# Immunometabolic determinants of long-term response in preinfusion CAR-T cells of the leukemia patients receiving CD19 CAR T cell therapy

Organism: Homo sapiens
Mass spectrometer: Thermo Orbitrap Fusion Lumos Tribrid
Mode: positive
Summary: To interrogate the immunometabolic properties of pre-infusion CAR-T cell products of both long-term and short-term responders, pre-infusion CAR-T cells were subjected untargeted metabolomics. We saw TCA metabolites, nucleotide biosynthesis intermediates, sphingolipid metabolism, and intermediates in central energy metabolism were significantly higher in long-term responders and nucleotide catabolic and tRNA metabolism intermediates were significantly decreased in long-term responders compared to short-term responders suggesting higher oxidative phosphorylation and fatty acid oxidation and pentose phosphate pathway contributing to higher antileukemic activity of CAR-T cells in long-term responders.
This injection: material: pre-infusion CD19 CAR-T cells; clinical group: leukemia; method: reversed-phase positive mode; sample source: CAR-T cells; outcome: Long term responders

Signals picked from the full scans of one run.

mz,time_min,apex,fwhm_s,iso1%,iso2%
172.977,13.47,4.9e5,4,-,-
120.024,13.47,4.7e5,5,-,-
200.972,13.47,4.6e5,5,-,-
176.972,13.47,3.7e5,4,-,-
132.004,13.47,2.5e5,4,-,-
236.939,13.47,2.5e5,4,-,-
102.013,13.47,2.4e5,5,-,-
156.966,13.47,2.4e5,5,-,-
169.977,13.47,2.2e5,5,-,-
171.993,13.47,2.1e5,7,-,-
143.040,13.47,2.0e5,4,-,-
223.989,13.47,1.9e5,8,-,-
150.014,13.47,1.7e5,6,-,-
115.086,13.48,5.9e5,3,-,-
124.039,13.49,6.5e5,2,-,-
110.060,13.50,2.5e5,119,-,-
137.987,13.50,1.8e5,7,-,-
148.977,13.50,1.7e5,6,-,-
141.066,13.53,9.6e5,78,-,-
115.087,13.53,6.5e5,4,-,-
127.039,13.53,6.1e5,13,-,-
126.055,13.53,6.1e5,21,-,-
126.136,13.53,2.3e5,137,-,-
169.061,13.53,1.9e5,120,-,-
161.092,13.53,1.8e5,109,-,-
140.071,13.53,1.7e5,19,-,-
199.169,13.54,9.0e5,123,-,-
124.039,13.54,7.0e5,5,-,-
137.132,13.54,6.4e5,8,-,-
129.066,13.54,6.0e5,10,-,-
114.055,13.54,5.6e5,7,-,-
139.050,13.54,4.3e5,75,-,-
144.066,13.54,3.3e5,123,-,-
153.066,13.54,3.2e5,120,-,-
127.050,13.54,3.2e5,114,-,-
125.060,13.54,2.5e5,118,-,-
125.096,13.54,2.4e5,117,-,-
169.122,13.54,2.3e5,102,-,-
111.080,13.54,2.2e5,120,-,-
115.086,13.58,5.4e5,4,-,-
223.988,13.58,2.0e5,38,-,-
120.024,13.59,4.4e5,5,-,-
139.982,13.60,1.1e6,9,-,-
114.971,13.60,3.6e5,21,-,-
139.963,13.60,1.8e5,88,-,-
148.977,13.61,1.9e5,9,-,-
124.039,13.62,6.2e5,8,-,-
178.284,13.64,2.7e5,5,-,-
129.066,13.65,4.9e5,2,-,-
186.956,13.66,9.9e5,12,-,-
176.972,13.66,2.9e5,9,-,-
172.018,13.66,1.7e5,46,-,-
158.003,13.66,1.4e6,38,5,-
130.008,13.66,7.3e5,6,-,-
128.951,13.66,6.9e5,4,-,-
114.055,13.66,4.9e5,4,14,-
120.024,13.66,4.3e5,3,-,-
236.939,13.66,2.6e5,48,-,-
148.019,13.66,2.2e5,42,-,-
129.066,13.68,4.9e5,4,-,-
137.071,13.69,2.3e5,15,-,-
172.977,13.72,4.6e5,38,-,-
156.966,13.72,2.6e5,17,-,-
130.050,13.73,5.8e5,20,-,-
115.086,13.75,5.0e5,4,-,-
113.034,13.78,5.7e5,21,-,-
158.081,13.78,1.7e5,127,-,-
137.132,13.79,7.4e5,6,-,-
114.055,13.79,5.3e5,4,-,-
113.071,13.80,4.2e5,76,-,-
169.086,13.80,2.4e5,124,-,-
113.107,13.81,7.0e5,10,-,-
124.039,13.81,6.6e5,7,-,-
129.066,13.81,5.4e5,6,-,-
123.117,13.82,2.5e5,22,-,-
141.055,13.83,1.8e5,70,-,-
130.008,13.84,7.2e5,12,-,-
122.019,13.86,2.7e5,27,-,-
270.242,13.88,3.3e5,68,-,-
178.285,13.88,2.3e5,8,-,-
113.034,13.89,6.4e5,6,-,-
130.050,13.89,6.0e5,9,-,-
129.066,13.89,5.5e5,8,-,-
156.066,13.89,2.1e5,114,-,-
137.071,13.89,2.0e5,7,-,-
183.174,13.90,2.2e5,116,-,-
111.044,13.90,2.0e5,109,-,-
128.951,13.92,6.2e5,16,-,-
113.107,13.97,8.7e5,12,-,-
124.039,13.97,6.6e5,20,-,-
125.036,13.97,6.4e5,27,-,-
139.075,13.97,3.7e5,121,-,-
125.986,13.98,5.4e5,39,-,-
143.997,13.98,1.8e5,28,-,-
113.964,14.00,1.4e6,9,-,-
137.132,14.00,9.6e5,7,-,-
113.034,14.00,6.5e5,6,-,-
139.112,14.00,3.3e5,114,-,-
120.056,14.00,2.0e5,127,-,-
178.283,14.02,2.2e5,3,-,-
